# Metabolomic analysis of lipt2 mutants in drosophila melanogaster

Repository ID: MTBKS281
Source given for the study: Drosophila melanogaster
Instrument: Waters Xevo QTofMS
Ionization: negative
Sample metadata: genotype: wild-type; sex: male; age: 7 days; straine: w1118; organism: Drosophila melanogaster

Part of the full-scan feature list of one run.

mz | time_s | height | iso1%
223.018 | 1174 | 5.1e0 | -
244.790 | 1174 | 4.1e0 | -
194.957 | 1176 | 6.1e0 | -
114.059 | 1176 | 2.0e0 | -
118.971 | 1176 | 1.3e1 | -
112.894 | 1177 | 9.1e0 | -
168.915 | 1177 | 6.5e0 | -
258.763 | 1177 | 6.1e0 | -
60.017 | 1177 | 5.1e0 | -
189.952 | 1177 | 4.1e0 | -
117.932 | 1178 | 1.2e1 | -
192.957 | 1179 | 1.9e1 | -
134.942 | 1179 | 1.7e1 | -
203.892 | 1179 | 5.1e0 | -
102.051 | 1179 | 2.0e0 | -
119.032 | 1180 | 1.0e1 | -
157.997 | 1181 | 1.0e1 | -
118.930 | 1182 | 1.9e1 | -
114.054 | 1182 | 5.1e0 | -
170.837 | 1183 | 1.3e1 | -
179.009 | 1183 | 3.0e0 | -
222.921 | 1183 | 2.0e0 | -
158.988 | 1184 | 1.7e1 | -
119.037 | 1184 | 1.1e1 | -
102.956 | 1184 | 1.1e1 | -
192.960 | 1185 | 1.8e1 | -
194.956 | 1185 | 9.0e0 | -
162.840 | 1185 | 5.1e0 | -
225.932 | 1186 | 6.1e0 | -
280.802 | 1186 | 3.0e0 | -
168.841 | 1187 | 1.4e1 | -
299.008 | 1188 | 7.1e0 | -
193.959 | 1188 | 3.0e0 | -
132.949 | 1188 | 2.7e1 | -
200.099 | 1188 | 8.1e0 | -
136.867 | 1188 | 4.1e0 | -
188.967 | 1188 | 3.0e0 | -
161.849 | 1188 | 2.0e0 | -
118.969 | 1189 | 1.4e1 | -
112.896 | 1189 | 1.1e1 | -
207.931 | 1189 | 3.0e0 | -
112.985 | 1190 | 1.1e1 | -
194.878 | 1190 | 1.1e1 | -
142.020 | 1190 | 1.0e1 | -
218.001 | 1190 | 5.1e0 | -
249.982 | 1191 | 1.1e1 | -
312.927 | 1191 | 7.1e0 | -
184.963 | 1191 | 4.1e0 | -
158.885 | 1191 | 1.7e0 | -
291.985 | 1192 | 1.1e1 | -
196.877 | 1192 | 7.1e0 | -
220.923 | 1192 | 5.1e0 | -
160.841 | 1192 | 3.0e0 | -
240.797 | 1192 | 2.0e0 | -
168.909 | 1193 | 5.1e0 | -
249.976 | 1193 | 1.7e1 | -
238.997 | 1194 | 7.1e0 | -
197.809 | 1194 | 3.0e0 | -
102.050 | 1194 | 2.0e0 | -
172.832 | 1195 | 1.4e1 | -
256.773 | 1195 | 5.1e0 | -
